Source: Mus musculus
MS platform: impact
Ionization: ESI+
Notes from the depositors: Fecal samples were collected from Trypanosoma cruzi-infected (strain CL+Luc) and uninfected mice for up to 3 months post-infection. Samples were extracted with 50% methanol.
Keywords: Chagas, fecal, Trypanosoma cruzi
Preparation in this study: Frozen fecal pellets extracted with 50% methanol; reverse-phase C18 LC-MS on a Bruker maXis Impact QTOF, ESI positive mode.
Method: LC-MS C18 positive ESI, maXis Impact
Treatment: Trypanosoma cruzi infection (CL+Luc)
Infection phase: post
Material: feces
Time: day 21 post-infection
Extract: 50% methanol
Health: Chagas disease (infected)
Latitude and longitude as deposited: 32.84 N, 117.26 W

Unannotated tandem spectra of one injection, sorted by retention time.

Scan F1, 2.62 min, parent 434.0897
162.0591 (85) 163.0624 (9) 208.0639 (42) 229.1572 (6) 230.0456 (100) 246.0101 (8) 264.0208 (22) 282.0313 (51) 283.0330 (6) 300.0425 (10)

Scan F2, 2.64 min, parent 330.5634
162.0592 (100) 163.0621 (10) 202.0211 (7) 208.0640 (13) 220.0311 (10) 238.0420 (14) 254.0371 (7) 256.0522 (14) 264.0209 (18) 282.0315 (39)

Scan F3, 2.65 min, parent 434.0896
162.0591 (80) 163.0618 (9) 190.0542 (7) 208.0641 (37) 230.0456 (100) 231.0477 (6) 246.0101 (8) 264.0213 (21) 282.0308 (52) 300.0421 (9)

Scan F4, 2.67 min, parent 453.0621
162.0587 (34) 208.0636 (17) 238.0421 (14) 246.0122 (21) 256.0522 (13) 264.0210 (49) 282.0316 (100) 283.0335 (13) 300.0415 (20) 453.0623 (13)

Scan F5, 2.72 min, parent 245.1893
86.1021 (100) 134.0649 (9) 144.0490 (12) 162.0591 (87) 192.0369 (9) 210.0470 (14) 220.0303 (13) 228.0589 (9) 236.0265 (10) 238.0433 (21)

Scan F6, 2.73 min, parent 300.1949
70.0720 (90) 84.0867 (20) 86.1023 (53) 110.0763 (47) 132.1064 (29) 141.1060 (100) 156.0827 (20) 157.1372 (20) 162.0593 (36) 169.1020 (29)

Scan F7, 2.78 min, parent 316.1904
70.0711 (19) 84.0859 (23) 86.1021 (100) 110.0757 (41) 116.0759 (34) 120.0851 (27) 130.0893 (20) 136.0797 (17) 147.1169 (21) 173.1322 (81)

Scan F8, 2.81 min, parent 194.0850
84.0870 (4) 91.0597 (100) 92.0616 (7) 135.0492 (12) 146.0633 (17) 164.0860 (11)

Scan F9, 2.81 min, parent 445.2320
70.0716 (25) 86.1020 (32) 136.0795 (42) 169.1362 (14) 197.1324 (15) 201.1273 (55) 217.1224 (100) 218.1230 (12) 229.1606 (17) 237.1275 (25)

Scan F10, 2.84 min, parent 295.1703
84.0868 (20) 86.1003 (33) 91.0595 (17) 107.0543 (18) 119.0528 (16) 120.0487 (29) 120.0858 (22) 130.0918 (18) 136.0797 (100) 147.1177 (18)

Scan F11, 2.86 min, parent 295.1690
84.0862 (16) 86.1016 (38) 110.0767 (18) 119.0541 (16) 120.0492 (15) 120.0853 (20) 129.1068 (17) 130.0914 (16) 136.0672 (100) 162.0459 (42)

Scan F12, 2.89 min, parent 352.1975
86.1020 (100) 110.0759 (31) 129.1071 (69) 130.0896 (31) 136.0795 (45) 156.1060 (42) 182.0854 (40) 187.1481 (31) 201.1273 (75) 215.1416 (46)

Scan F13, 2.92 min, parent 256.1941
96.0861 (3) 108.0854 (4) 132.0482 (4) 212.0576 (3) 220.1728 (46) 221.1757 (5) 238.1836 (72) 239.1867 (8) 256.1937 (100)

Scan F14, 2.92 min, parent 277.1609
70.0707 (22) 84.0858 (15) 86.1018 (11) 110.0755 (15) 118.0729 (43) 120.0852 (30) 198.9334 (11) 216.9451 (24) 234.9557 (100) 252.9662 (25)

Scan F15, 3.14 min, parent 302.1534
114.0592 (7) 116.0750 (9) 130.0695 (15) 132.0851 (43) 142.0697 (7) 144.0853 (8) 159.0958 (100) 160.0986 (9) 170.0636 (14) 231.1241 (10)

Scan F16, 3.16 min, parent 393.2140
70.0711 (6) 86.1018 (11) 110.0757 (11) 120.0858 (6) 136.0808 (10) 147.1172 (5) 164.0760 (7) 185.1696 (7) 279.1371 (13) 393.2116 (100)

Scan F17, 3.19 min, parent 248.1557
84.0861 (15) 91.0602 (12) 107.0546 (11) 112.1167 (22) 113.0765 (13) 119.0541 (11) 155.1230 (56) 210.0704 (16) 225.0946 (100) 226.0979 (13)

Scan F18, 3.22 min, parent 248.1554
84.0861 (18) 112.1167 (23) 113.0760 (14) 131.0548 (13) 155.1221 (64) 210.0713 (18) 223.0320 (14) 225.0947 (100) 226.0962 (17) 241.0410 (14)

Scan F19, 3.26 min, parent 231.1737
72.0869 (100) 73.0912 (5) 86.1019 (29) 130.0700 (11) 132.1060 (13) 223.0349 (4)

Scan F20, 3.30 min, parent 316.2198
86.1021 (98) 109.1062 (94) 110.0766 (19) 157.1378 (52) 188.0738 (37) 205.0955 (23) 251.0985 (34) 269.1091 (71) 287.1196 (100) 305.1302 (70)

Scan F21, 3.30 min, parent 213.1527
79.0600 (14) 91.0603 (8) 93.0748 (22) 97.0700 (5) 105.0512 (5) 107.0905 (15) 133.1053 (13) 135.1213 (100) 136.1238 (6) 149.1357 (5)

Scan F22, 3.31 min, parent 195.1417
79.0595 (25) 81.0763 (9) 91.0594 (18) 93.0755 (34) 105.0494 (10) 105.0750 (11) 107.0901 (21) 133.1060 (12) 135.1211 (100) 136.1244 (8)

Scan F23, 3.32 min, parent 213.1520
79.0597 (18) 81.0753 (5) 91.0594 (10) 93.0744 (28) 105.0494 (7) 107.0899 (23) 133.1051 (14) 135.1209 (100) 136.1246 (8) 149.1369 (5)

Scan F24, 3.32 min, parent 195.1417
79.0592 (36) 81.0764 (9) 91.0599 (24) 93.0753 (37) 105.0507 (13) 107.0911 (15) 133.1050 (22) 135.0482 (14) 135.1212 (100) 149.1369 (10)

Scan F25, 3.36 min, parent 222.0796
107.0542 (14) 116.0537 (8) 134.0639 (10) 144.0482 (17) 148.0439 (6) 162.0590 (100) 163.0620 (6)

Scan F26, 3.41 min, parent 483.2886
110.0760 (16) 136.0792 (15) 169.1383 (16) 185.0966 (21) 197.1327 (21) 213.0900 (21) 294.1841 (25) 296.1247 (26) 442.3045 (16) 481.2632 (100)

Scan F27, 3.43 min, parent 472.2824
137.0645 (20) 206.1209 (86) 235.1482 (17) 236.1318 (100) 237.1345 (16) 277.1955 (19) 306.2211 (18) 307.2054 (18) 455.2573 (17) 472.2823 (76)

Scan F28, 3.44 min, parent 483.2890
86.1016 (32) 136.0794 (27) 185.0962 (37) 197.1317 (25) 246.1869 (25) 294.1830 (36) 296.1269 (35) 314.1377 (28) 442.3043 (29) 481.2633 (100)

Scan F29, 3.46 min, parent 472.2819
137.0643 (21) 206.1214 (89) 235.1476 (17) 236.1313 (100) 237.1347 (17) 277.1946 (16) 307.2037 (18) 324.2313 (15) 455.2559 (18) 472.2821 (64)

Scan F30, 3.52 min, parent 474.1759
86.1017 (10) 137.0633 (5) 187.1487 (13) 197.1325 (5) 206.1209 (28) 236.1317 (14) 243.1390 (6) 455.2544 (12) 472.2815 (18) 474.1760 (100)

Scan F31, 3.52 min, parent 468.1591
86.1009 (7) 110.0761 (5) 116.0749 (4) 120.0859 (7) 159.0937 (5) 162.0805 (6) 206.1219 (15) 236.1289 (7) 455.2548 (5) 468.1588 (100)

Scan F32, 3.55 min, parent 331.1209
86.1022 (10) 110.0756 (12) 120.0854 (14) 123.0477 (27) 136.0779 (10) 149.0640 (100) 152.0746 (19) 161.0639 (35) 165.0595 (15) 170.0852 (10)

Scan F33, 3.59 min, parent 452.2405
86.1020 (13) 100.0806 (40) 120.0863 (6) 146.0852 (100) 147.0887 (11) 156.0706 (8) 213.1636 (8) 241.1575 (6) 259.1676 (20) 347.1313 (7)

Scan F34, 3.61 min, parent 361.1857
86.1026 (5) 110.0749 (6) 120.0871 (6) 289.1652 (100) 290.1685 (13) 361.1866 (81)

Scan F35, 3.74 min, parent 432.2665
86.1018 (65) 120.0839 (30) 136.0795 (100) 147.1165 (32) 159.0941 (26) 187.1115 (26) 260.1989 (25) 273.1262 (77) 274.1291 (27) 279.1007 (53)

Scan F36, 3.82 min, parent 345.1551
86.1009 (10) 105.0739 (6) 110.0750 (9) 117.0747 (8) 120.0851 (10) 273.1340 (100) 287.1517 (16) 309.0877 (7) 327.1024 (6) 345.1540 (79)

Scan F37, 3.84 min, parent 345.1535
84.0500 (5) 110.0746 (8) 120.0837 (6) 130.0706 (5) 166.0907 (6) 273.1343 (100) 274.1375 (12) 287.1508 (13) 343.1685 (5) 345.1545 (88)

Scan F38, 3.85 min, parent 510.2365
86.1024 (12) 120.0852 (13) 157.9914 (11) 215.1301 (15) 260.0603 (24) 273.1698 (23) 331.2115 (15) 357.2270 (40) 434.1821 (13) 510.2367 (100)

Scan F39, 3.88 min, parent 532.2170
86.1026 (12) 110.0766 (5) 120.0850 (7) 136.0800 (5) 155.0860 (8) 156.0827 (8) 199.1842 (8) 227.1785 (5) 450.2963 (14) 532.2178 (100)

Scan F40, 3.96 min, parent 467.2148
110.0759 (51) 120.0838 (6) 156.0808 (91) 157.0832 (6) 187.1487 (5) 385.1712 (6) 403.1808 (11) 450.2990 (6) 465.2395 (10) 467.2173 (100)

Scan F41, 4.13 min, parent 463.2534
86.1013 (6) 110.0755 (9) 156.0822 (15) 192.1060 (24) 193.1038 (7) 342.1618 (9) 344.1772 (16) 391.2318 (98) 392.2382 (19) 463.2537 (100)

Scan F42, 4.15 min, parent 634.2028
534.2209 (21) 535.2253 (6) 536.2369 (100) 537.2398 (33) 538.2374 (9) 554.2483 (9)

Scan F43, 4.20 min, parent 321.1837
108.0860 (74) 126.0954 (34) 136.0800 (74) 148.0799 (53) 150.0958 (100) 166.0909 (28) 168.1063 (81) 178.0901 (38) 194.0853 (23) 196.1004 (23)

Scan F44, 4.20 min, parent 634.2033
522.2446 (4) 534.2212 (12) 536.2367 (100) 537.2403 (34) 538.2397 (9) 554.2482 (8)

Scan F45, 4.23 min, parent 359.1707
81.0762 (6) 109.1046 (8) 121.1047 (8) 171.1252 (7) 215.1288 (29) 269.1277 (12) 287.1494 (100) 288.1512 (10) 346.0884 (7) 359.1701 (52)

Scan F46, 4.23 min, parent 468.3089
110.0761 (71) 156.0809 (100) 297.1635 (10) 342.1607 (25) 343.1611 (10) 344.1740 (17) 345.1813 (36) 422.3037 (15) 466.2919 (17) 468.3076 (69)

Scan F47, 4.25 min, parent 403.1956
273.1697 (8) 331.1754 (100) 332.1789 (19) 345.1889 (8) 403.1957 (94)

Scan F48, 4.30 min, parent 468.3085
110.0760 (51) 156.0811 (100) 157.0848 (12) 159.0954 (4) 180.1062 (9) 422.3004 (13) 423.3098 (5) 466.2892 (6) 468.3073 (61)

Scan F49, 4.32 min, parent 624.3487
344.1729 (11) 373.1781 (52) 374.1795 (13) 464.2189 (22) 465.2242 (24) 466.2346 (100) 467.2416 (58) 468.2481 (32) 591.3192 (31) 622.0283 (16)

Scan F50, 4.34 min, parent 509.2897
85.0339 (23) 126.0264 (36) 195.1780 (10) 259.1939 (24) 297.2090 (15) 330.1748 (14) 383.2920 (14) 384.2766 (90) 385.2799 (24) 509.2900 (100)

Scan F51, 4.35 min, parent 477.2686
247.0881 (4) 351.1869 (9) 369.1978 (7) 405.2474 (78) 406.2512 (18) 407.2545 (3) 477.2680 (100)

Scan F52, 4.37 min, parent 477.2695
351.1877 (6) 369.1970 (3) 405.2478 (81) 406.2510 (21) 407.2550 (4) 477.2684 (100)

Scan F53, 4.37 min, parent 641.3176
345.1476 (86) 346.1534 (68) 347.1606 (38) 471.2371 (19) 472.2462 (100) 473.2477 (33) 522.2479 (13) 542.2544 (44) 639.3544 (16) 641.3193 (26)

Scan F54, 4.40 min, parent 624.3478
299.1422 (20) 373.1783 (79) 374.1818 (17) 464.2218 (14) 466.2350 (100) 467.2416 (30) 468.2504 (23) 499.2707 (28) 591.3192 (36) 593.3331 (17)

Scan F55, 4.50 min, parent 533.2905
85.0340 (10) 126.0265 (28) 144.1058 (9) 229.1609 (8) 247.1724 (19) 372.1848 (8) 407.2939 (13) 408.2776 (64) 409.2795 (18) 533.2914 (100)

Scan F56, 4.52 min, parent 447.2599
124.0804 (15) 140.1112 (11) 253.1951 (6) 375.2380 (100) 376.2411 (20) 445.2581 (8) 447.2591 (94)

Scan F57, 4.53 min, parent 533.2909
126.0268 (34) 142.9432 (12) 144.1059 (15) 211.1536 (13) 247.1728 (22) 408.2774 (53) 409.2824 (18) 531.2921 (15) 531.3267 (20) 533.2922 (100)

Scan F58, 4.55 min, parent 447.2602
124.0808 (12) 140.1114 (10) 253.1962 (5) 375.2380 (100) 376.2420 (22) 445.2610 (6) 447.2589 (100)

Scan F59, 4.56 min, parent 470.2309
110.0771 (10) 156.0814 (12) 287.1421 (27) 330.1400 (10) 345.1472 (100) 346.1513 (26) 347.1613 (40) 351.1875 (12) 412.2257 (11) 468.3060 (18)

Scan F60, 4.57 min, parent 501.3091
98.1019 (28) 116.0756 (18) 132.0850 (17) 134.1013 (20) 217.1739 (51) 245.1682 (100) 246.1719 (19) 273.1639 (44) 337.2553 (16) 462.2690 (17)

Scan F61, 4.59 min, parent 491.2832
126.0271 (5) 209.1363 (8) 351.1862 (7) 351.2348 (4) 369.1975 (8) 387.2083 (4) 419.2641 (72) 420.2672 (19) 489.3222 (6) 491.2846 (100)

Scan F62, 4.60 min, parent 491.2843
209.1356 (6) 351.1888 (5) 369.1971 (6) 419.2635 (78) 420.2664 (20) 489.3180 (3) 491.2845 (100)

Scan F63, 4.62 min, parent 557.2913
148.0080 (66) 288.1968 (13) 373.2013 (20) 396.1838 (12) 428.2078 (11) 432.2758 (20) 457.3315 (17) 498.2149 (25) 554.2469 (21) 557.2899 (100)

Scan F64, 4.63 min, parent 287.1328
85.0334 (50) 144.1087 (9) 145.1053 (14) 147.1197 (11) 162.1167 (52) 163.9733 (40) 181.9833 (91) 199.9939 (100) 218.0041 (15) 275.1388 (9)

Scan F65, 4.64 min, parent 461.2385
144.1060 (5) 331.2123 (11) 389.2174 (88) 390.2225 (18) 391.2216 (4) 403.2300 (7) 459.3428 (4) 461.2381 (100)

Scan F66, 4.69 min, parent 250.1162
134.0504 (39) 152.0617 (7) 165.0277 (14) 182.0533 (100) 194.0533 (6) 250.1144 (4)

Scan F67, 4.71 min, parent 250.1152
134.0503 (55) 152.0588 (5) 165.0276 (22) 167.0305 (8) 182.0531 (100) 183.0558 (8) 194.0534 (7)

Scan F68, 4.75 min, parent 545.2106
355.2667 (86) 356.2702 (22) 409.1853 (24) 411.2258 (45) 429.2338 (40) 447.2445 (49) 509.1872 (29) 527.1985 (100) 528.2036 (34) 545.2073 (40)

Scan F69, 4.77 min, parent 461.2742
389.2532 (94) 390.2568 (22) 461.2738 (100)

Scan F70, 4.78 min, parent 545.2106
355.2658 (92) 356.2680 (30) 411.2234 (47) 429.2326 (42) 429.3003 (77) 447.2407 (49) 509.1884 (22) 527.1999 (100) 528.2022 (22) 545.2098 (44)

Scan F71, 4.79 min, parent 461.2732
389.2526 (100) 390.2560 (23) 461.2733 (95)

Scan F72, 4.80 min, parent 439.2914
85.0339 (50) 123.0485 (100) 131.0744 (47) 144.1060 (10) 163.0786 (11) 249.1886 (28) 277.1826 (100) 278.1848 (15) 379.2141 (19) 439.2892 (28)

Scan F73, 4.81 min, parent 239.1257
115.0111 (22) 125.0589 (22) 133.0219 (26) 134.0631 (55) 151.0327 (24) 154.0791 (100) 174.0945 (93) 191.0632 (34) 203.1152 (34) 209.0713 (29)

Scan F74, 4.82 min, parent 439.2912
85.0336 (61) 103.0794 (22) 123.0482 (100) 131.0742 (71) 137.0634 (13) 249.1876 (22) 277.1817 (61) 278.1849 (15) 379.2109 (16) 439.2876 (23)

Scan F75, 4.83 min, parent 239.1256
115.0104 (26) 133.0217 (40) 134.0634 (50) 151.0322 (28) 154.0797 (90) 173.0513 (18) 174.0947 (100) 191.0628 (23) 203.1155 (53) 209.0719 (27)

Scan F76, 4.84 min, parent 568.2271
393.2116 (13) 411.2222 (43) 429.2329 (45) 447.2433 (46) 448.2467 (14) 465.2523 (19) 509.1882 (23) 527.1995 (100) 528.2018 (31) 545.2092 (43)

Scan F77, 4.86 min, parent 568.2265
393.2127 (13) 411.2232 (44) 429.2325 (40) 447.2443 (38) 465.2531 (16) 509.1887 (20) 527.1993 (100) 528.2020 (31) 545.2094 (41) 546.2120 (13)

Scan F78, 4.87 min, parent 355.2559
107.0898 (28) 131.0900 (16) 145.1039 (30) 159.1213 (37) 161.1362 (17) 185.1375 (17) 199.1510 (24) 213.1678 (21) 353.2307 (39) 355.2515 (100)

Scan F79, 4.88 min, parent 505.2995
355.2654 (18) 356.2709 (4) 373.2756 (6) 433.2792 (64) 434.2808 (15) 503.3011 (3) 505.3004 (100)

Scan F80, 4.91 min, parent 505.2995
355.2654 (13) 356.2691 (3) 373.2726 (2) 433.2782 (56) 434.2827 (13) 503.3043 (3) 505.3000 (100)

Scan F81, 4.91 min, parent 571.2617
411.2231 (17) 429.2330 (15) 447.2429 (13) 471.3095 (14) 527.1996 (25) 528.2021 (12) 545.2073 (12) 553.2504 (29) 569.2460 (19) 571.2617 (100)

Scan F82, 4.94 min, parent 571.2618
411.2228 (11) 429.2330 (12) 447.2440 (10) 471.3084 (12) 527.1994 (18) 528.2005 (10) 545.2106 (9) 553.2507 (23) 569.2465 (17) 571.2617 (100)

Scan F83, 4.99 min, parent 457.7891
131.0756 (5) 135.1217 (5) 149.1000 (11) 159.1212 (8) 355.2667 (14) 389.2536 (100) 390.2582 (10) 411.2274 (5) 431.2675 (7) 447.2415 (8)

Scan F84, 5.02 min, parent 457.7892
149.1003 (11) 159.1221 (8) 161.1375 (7) 351.1914 (8) 355.2646 (14) 389.2529 (100) 390.2557 (13) 431.2630 (7) 445.2021 (6) 447.2450 (9)

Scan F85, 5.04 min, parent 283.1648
95.0918 (15) 145.1048 (16) 159.1206 (28) 187.1109 (16) 200.1190 (28) 206.1182 (60) 215.1236 (70) 224.1284 (100) 233.1342 (26) 269.1093 (17)

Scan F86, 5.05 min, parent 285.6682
105.0749 (15) 107.0899 (13) 145.1059 (13) 159.1211 (22) 197.1122 (19) 200.1171 (20) 206.1179 (55) 215.1230 (76) 224.1284 (100) 233.1331 (34)

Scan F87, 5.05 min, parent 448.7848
133.1046 (13) 145.1051 (13) 159.1216 (19) 161.1361 (15) 173.1350 (12) 355.2664 (39) 411.2231 (16) 429.2352 (49) 430.2367 (14) 447.2439 (100)

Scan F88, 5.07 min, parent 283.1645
105.0756 (20) 145.1049 (18) 159.1209 (20) 161.1365 (19) 200.1174 (20) 206.1174 (51) 215.1228 (84) 224.1281 (100) 233.1346 (27) 269.1104 (20)

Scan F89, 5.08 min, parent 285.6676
105.0746 (18) 159.1206 (23) 187.1090 (16) 197.1119 (13) 200.1175 (20) 206.1176 (51) 215.1232 (86) 224.1283 (100) 233.1336 (31) 271.1240 (14)

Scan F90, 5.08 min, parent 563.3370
85.0341 (7) 121.1065 (6) 126.0260 (24) 144.1056 (10) 277.2202 (21) 437.3397 (14) 438.3231 (70) 439.3282 (19) 561.3363 (11) 563.3376 (100)

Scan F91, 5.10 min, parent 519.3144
447.2943 (62) 448.2974 (16) 449.2982 (2) 517.3463 (4) 519.3148 (100)

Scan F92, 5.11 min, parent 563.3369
85.0336 (7) 126.0260 (21) 144.1052 (8) 277.2180 (12) 355.2646 (7) 437.3377 (9) 438.3242 (54) 439.3268 (16) 561.3312 (22) 563.3378 (100)

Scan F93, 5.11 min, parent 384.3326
72.0861 (11) 93.0750 (9) 95.0910 (10) 107.0903 (7) 109.1069 (9) 133.1059 (7) 348.2913 (100) 349.2954 (31) 365.3171 (38) 366.3229 (18)

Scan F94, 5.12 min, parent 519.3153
447.2946 (65) 448.2980 (16) 449.2997 (3) 519.3154 (100)

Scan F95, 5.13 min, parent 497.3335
103.0802 (29) 131.0746 (100) 149.1002 (23) 189.1303 (15) 337.2543 (11) 339.2715 (13) 447.2468 (11) 462.2736 (11) 464.2842 (17) 465.2544 (10)

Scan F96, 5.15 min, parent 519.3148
447.2941 (64) 448.2978 (17) 519.3151 (100)

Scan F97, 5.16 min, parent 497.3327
103.0802 (20) 131.0745 (100) 132.0769 (8) 149.0999 (17) 159.1212 (8) 355.2685 (9) 447.2401 (9) 464.2828 (9) 465.2560 (10) 466.2553 (9)

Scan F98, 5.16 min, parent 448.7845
124.0804 (78) 140.1109 (41) 161.1354 (17) 253.1938 (29) 355.2662 (41) 356.2678 (17) 411.2234 (20) 429.2330 (44) 446.2659 (32) 447.2438 (100)

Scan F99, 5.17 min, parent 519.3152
447.2943 (67) 448.2976 (16) 519.3151 (100)

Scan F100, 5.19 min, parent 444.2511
122.0645 (22) 124.0800 (31) 138.0957 (100) 140.1116 (27) 207.1520 (14) 251.1786 (43) 252.1808 (11) 253.1939 (17) 355.2665 (9) 444.2497 (18)
